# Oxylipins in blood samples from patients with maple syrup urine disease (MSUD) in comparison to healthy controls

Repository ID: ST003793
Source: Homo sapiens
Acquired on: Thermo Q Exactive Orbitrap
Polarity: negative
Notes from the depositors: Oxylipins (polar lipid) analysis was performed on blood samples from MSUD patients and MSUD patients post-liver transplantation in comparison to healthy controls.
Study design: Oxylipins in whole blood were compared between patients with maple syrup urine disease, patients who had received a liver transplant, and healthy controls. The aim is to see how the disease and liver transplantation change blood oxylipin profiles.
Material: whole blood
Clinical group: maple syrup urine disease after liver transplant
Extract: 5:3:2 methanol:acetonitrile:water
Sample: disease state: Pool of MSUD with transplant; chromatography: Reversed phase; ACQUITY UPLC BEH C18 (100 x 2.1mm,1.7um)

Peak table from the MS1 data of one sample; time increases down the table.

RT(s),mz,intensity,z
64,214.073,8.8e4,-
64,256.120,8.4e4,-
64,180.113,8.0e4,-
65,219.978,1.9e5,-
65,137.023,1.8e5,-
65,175.988,1.2e5,-
65,430.165,2.0e5,-
65,244.120,1.0e5,-
65,148.918,8.4e4,-
65,384.143,1.7e5,-
65,428.077,1.5e5,-
65,490.187,1.1e5,-
65,264.971,8.5e4,-
66,269.101,3.1e5,-
66,126.935,2.8e5,-
66,154.974,1.3e5,-
66,742.069,1.2e5,-
66,331.071,8.0e4,-
66,588.075,7.2e4,-
66,116.042,6.9e4,-
66,426.190,3.7e5,-
66,411.982,2.6e5,-
66,188.092,1.8e5,-
66,345.109,1.7e5,-
66,153.039,1.4e5,-
66,182.056,9.2e4,-
66,167.056,8.6e4,-
66,100.932,6.6e4,-
66,344.183,2.3e5,-
66,185.081,1.8e5,-
66,384.251,1.3e5,-
66,139.039,1.1e5,-
66,375.120,9.2e4,-
67,460.176,4.6e5,1
67,474.192,3.8e5,1
67,301.949,2.8e5,-
67,196.894,1.0e5,-
67,155.070,8.2e4,-
67,128.932,2.1e5,-
67,264.940,2.0e5,-
67,532.234,1.3e5,-
67,107.037,7.8e4,-
68,203.001,1.2e5,-
68,128.016,9.8e4,-
68,142.040,8.5e4,-
68,122.071,6.9e4,-
68,129.049,4.5e5,-
68,259.120,1.2e5,-
68,176.046,9.8e4,-
68,101.059,9.3e4,-
68,200.093,8.4e4,-
68,119.060,7.8e4,-
68,173.046,1.1e5,-
69,443.920,7.8e4,-
69,252.135,7.1e4,-
69,135.030,6.6e4,-
69,281.101,3.6e5,-
69,164.956,2.6e5,-
69,384.901,2.0e5,-
69,199.097,1.5e5,-
69,496.041,1.4e5,-
69,191.883,1.3e5,-
69,248.985,1.3e5,-
69,276.987,1.3e5,-
69,213.017,1.2e5,-
69,231.088,9.2e4,-
69,380.148,8.4e4,-
69,343.071,8.1e4,-
69,158.071,7.6e4,-
69,441.013,7.3e4,-
69,227.032,6.2e4,-
70,246.941,4.3e5,-
70,362.920,2.5e5,-
70,187.097,2.3e5,-
70,277.984,2.0e5,-
70,215.093,1.9e5,-
70,189.011,1.7e5,-
70,631.937,1.3e5,-
70,497.044,9.6e4,-
70,228.099,8.3e4,-
70,133.059,6.6e4,-
70,243.036,2.9e5,-
70,249.005,2.8e5,-
70,249.014,2.2e5,-
70,241.069,1.9e5,-
70,190.061,9.5e4,-
70,327.001,9.5e4,-
70,140.058,8.7e4,-
70,254.115,7.7e4,-
70,208.983,7.2e4,-
70,122.060,6.5e4,-
70,277.156,9.3e4,-
70,441.962,8.7e4,-
70,112.998,7.9e4,-
71,225.088,8.5e4,-
71,310.051,3.9e5,-
71,188.074,1.6e5,-
71,381.107,1.6e5,-
71,134.060,1.4e5,-
71,246.038,1.1e5,-
71,240.099,8.6e4,-
71,118.931,8.0e4,-
71,344.012,7.9e4,-
71,173.117,7.3e4,-
71,506.991,6.5e4,-
71,264.967,2.3e5,-
71,186.113,1.2e5,-
71,530.912,1.2e5,-
71,208.072,8.2e4,-
71,559.903,8.2e4,-
71,303.003,7.8e4,-
71,108.055,6.6e4,-
71,374.139,6.0e4,-
72,287.937,1.1e5,-
72,270.083,9.6e4,-
72,250.120,9.6e4,-
73,319.994,1.1e5,-
73,364.877,9.5e4,-
73,122.071,7.4e4,-
73,594.877,7.3e4,-
73,420.181,4.8e5,1
73,241.119,2.8e5,-
73,195.810,7.5e4,-
73,185.117,7.2e4,-
73,577.914,7.1e4,-
73,104.042,6.6e4,-
73,407.895,6.0e4,-
73,129.050,2.5e5,-
73,343.973,8.5e4,-
73,131.089,8.1e4,-
73,211.001,7.2e4,-
73,182.056,6.7e4,-
74,156.998,8.0e4,-
74,119.060,7.4e4,-
74,299.090,9.4e4,-
74,524.939,9.3e4,-
75,118.931,7.4e4,-
75,291.408,1.2e5,-
75,353.840,8.6e4,-
75,226.119,8.3e4,-
75,108.055,7.7e4,-
75,558.900,4.3e5,-
75,332.927,1.7e5,-
75,248.140,1.1e5,-
75,472.176,7.4e4,-
76,411.926,1.9e5,-
76,385.851,1.1e5,-
76,497.045,6.3e4,-
76,239.060,5.5e4,-
76,348.905,3.8e5,-
76,239.140,8.1e4,-
76,506.992,6.8e4,-
76,207.050,6.6e4,-
76,244.120,6.1e4,-
76,236.140,1.3e5,-
76,211.108,1.0e5,-
76,439.130,8.4e4,-
76,361.874,8.4e4,-
76,366.877,7.7e4,-
76,443.920,7.4e4,-
76,270.146,7.4e4,-
76,287.951,5.7e4,-
77,576.911,4.2e5,-
77,368.148,1.4e5,-
77,189.112,1.1e5,-
77,259.130,7.0e4,-
77,208.983,5.8e4,-
77,158.974,1.8e5,-
78,164.934,1.6e5,-
78,151.039,1.5e5,-
78,189.007,9.3e4,-
78,210.077,9.0e4,-
78,188.856,7.5e4,-
78,135.029,7.5e4,-
78,127.075,6.1e4,-
79,308.916,2.1e5,-
79,207.113,9.8e4,-
79,473.953,9.1e4,-
79,248.909,6.5e4,-
79,198.113,6.3e4,-
79,211.001,5.8e4,-
79,335.874,4.6e5,-
79,377.921,1.0e5,-
79,191.947,7.1e4,-
79,264.933,6.7e4,-
79,166.086,9.2e4,-
79,354.922,8.8e4,-
79,153.018,7.0e4,-
79,122.984,5.8e4,-
80,197.092,3.7e5,-
80,180.912,2.5e5,-
80,157.097,2.2e5,-
80,216.124,1.1e5,-
80,556.245,1.1e5,-
80,153.946,7.1e4,-
80,154.897,6.3e4,-
80,452.802,5.6e4,-
80,321.870,1.7e5,-
80,626.888,1.2e5,-
80,317.864,1.2e5,-
80,456.201,6.3e4,-
80,217.119,6.3e4,-
80,201.113,6.8e4,-
81,255.135,2.4e5,-
81,195.113,1.2e5,-
81,223.108,9.2e4,-
81,227.104,8.7e4,-
81,171.113,7.8e4,-
81,162.076,6.5e4,-
82,153.102,4.4e5,-
82,182.081,1.3e5,-
82,209.129,1.0e5,-
82,226.119,6.8e4,-
82,214.108,6.7e4,-
82,277.131,6.6e4,-
82,150.946,5.8e4,-
82,239.060,5.6e4,-
82,320.872,1.2e5,-
82,164.947,2.0e5,-
82,114.055,6.8e4,-
83,441.962,5.9e4,-
83,407.896,7.2e4,-
83,197.129,7.1e4,-
83,173.092,6.9e4,-
83,196.894,6.5e4,-
83,181.097,2.9e5,-
83,183.113,1.7e5,-
83,266.151,8.0e4,-
83,227.140,6.0e4,-
84,114.074,6.6e4,-
84,239.140,6.4e4,-
84,443.920,5.8e4,-
84,163.050,5.5e4,-
84,547.957,1.6e5,-
84,154.894,1.1e5,-
84,276.128,1.0e5,-
84,122.984,6.8e4,-
84,310.931,6.6e4,-
84,418.166,1.0e5,-
84,472.176,6.2e4,-
84,604.070,6.0e4,-
84,286.921,5.7e4,-
86,364.877,7.2e4,-
86,227.140,6.3e4,-
86,256.130,1.8e5,-
86,199.108,1.4e5,-
86,370.886,1.1e5,-
86,213.124,1.1e5,-
86,264.136,7.1e4,-
86,140.034,6.1e4,-
87,173.081,4.2e5,-
87,108.044,3.0e5,-
87,203.001,2.8e5,-
87,172.097,2.1e5,-
87,154.086,2.1e5,-
87,252.135,8.8e4,-
87,132.065,1.5e5,-
87,156.077,1.5e5,-
87,283.082,1.3e5,-
87,140.082,1.2e5,-
87,128.070,1.2e5,-
87,242.115,1.0e5,-
87,254.067,7.7e4,-
87,180.113,7.7e4,-
87,114.055,6.5e4,-
87,137.054,5.9e4,-
87,210.124,1.2e5,-
87,277.131,9.5e4,-
87,144.922,8.4e4,-
87,268.130,8.3e4,-
87,229.119,7.1e4,-
87,202.083,6.6e4,-
88,136.892,9.5e4,-
88,246.886,7.2e4,-
88,254.995,6.1e4,-
88,137.071,4.8e5,-
88,152.082,1.7e5,-
88,184.097,1.5e5,-
88,243.135,8.9e4,-
88,275.152,8.2e4,-
88,184.108,8.1e4,-
88,142.086,6.9e4,-
88,124.058,6.7e4,-
88,139.061,6.2e4,-
88,195.810,6.2e4,-
88,135.029,6.0e4,-
88,146.081,1.8e5,-
88,139.086,1.1e5,-
89,146.024,1.1e5,-
89,159.076,8.1e4,-
89,207.050,5.8e4,-
89,154.897,6.4e4,-
89,474.192,6.0e4,-
89,186.999,9.8e4,-
89,183.897,7.0e4,-
90,226.119,8.7e4,-
90,534.213,6.8e4,-
90,207.124,6.6e4,-
90,239.115,6.0e4,-
90,214.108,6.0e4,-
90,201.087,2.0e5,-
90,112.998,8.7e4,-
90,261.073,7.0e4,-
91,256.120,6.3e4,-
91,229.119,6.3e4,-
91,151.087,2.3e5,-
91,204.114,1.6e5,-
91,192.113,1.5e5,-
91,231.088,7.8e4,-
91,463.942,6.1e4,-
91,369.022,6.0e4,-
91,124.058,6.3e4,-
92,261.029,9.6e4,-
92,530.911,6.9e4,-
92,222.124,1.7e5,-
92,251.115,1.4e5,-
92,226.918,1.3e5,-
92,186.998,1.2e5,-
92,126.018,8.9e4,-
92,173.056,7.2e4,-
92,188.856,6.8e4,-
92,287.952,6.5e4,-
92,115.014,5.5e4,-
92,170.093,1.9e5,-
92,155.070,5.9e4,-
93,107.049,3.1e5,-
93,262.131,7.4e4,-
93,189.029,7.1e4,-
93,406.883,5.8e4,-
93,199.058,1.8e5,-
93,478.187,1.5e5,-
93,244.966,7.8e4,-
93,452.802,7.5e4,-
93,190.006,7.2e4,-
94,135.030,8.3e4,-
94,141.066,4.2e5,-
94,177.066,1.3e5,-
94,432.181,6.1e4,-
94,205.109,3.9e5,-
94,169.097,3.2e5,-
94,179.082,2.7e5,-
94,202.108,2.0e5,-
94,147.055,2.0e5,-
94,238.120,1.2e5,-
94,268.130,8.1e4,-
94,248.115,7.6e4,-
94,217.073,7.2e4,-
94,239.115,6.1e4,-
94,191.946,6.1e4,-
95,189.010,1.4e5,-
95,173.117,7.2e4,-
95,604.906,2.8e5,-
95,224.104,2.1e5,-
95,232.998,8.7e4,-
95,254.995,7.9e4,-
95,196.894,7.7e4,-
95,155.070,7.0e4,-
95,306.957,5.8e4,-
95,119.033,3.1e5,-
95,237.099,1.9e5,-
95,484.174,1.3e5,-
95,118.050,8.6e4,-
95,208.953,8.2e4,-
95,259.130,7.4e4,-
96,182.093,3.9e5,-
96,236.104,3.3e5,-
96,233.104,2.1e5,-
96,137.046,1.6e5,-
96,189.854,8.1e4,-
96,133.059,8.1e4,-
96,122.060,7.7e4,-
96,185.117,7.1e4,-
96,126.066,6.8e4,-
96,153.946,6.3e4,-
96,143.045,4.0e5,-
97,195.077,1.7e5,-
97,165.085,1.1e5,-
97,162.077,1.0e5,-
97,214.083,9.7e4,-
97,165.040,8.0e4,-
97,188.057,7.1e4,-
97,208.973,6.4e4,-
97,206.093,3.7e5,-
97,222.088,2.7e5,-
97,104.024,7.9e4,-
97,204.966,7.6e4,-
97,185.092,1.4e5,-
97,153.029,8.8e4,-
97,390.988,7.7e4,-
97,162.030,7.2e4,-
97,173.092,7.2e4,-
97,315.042,6.1e4,-
97,203.057,5.7e4,-
98,121.059,8.3e4,-
98,212.094,5.8e4,-
98,254.067,1.1e5,-
98,223.120,1.0e5,-
98,364.877,8.1e4,-
98,207.124,7.2e4,-
98,176.056,5.7e4,-
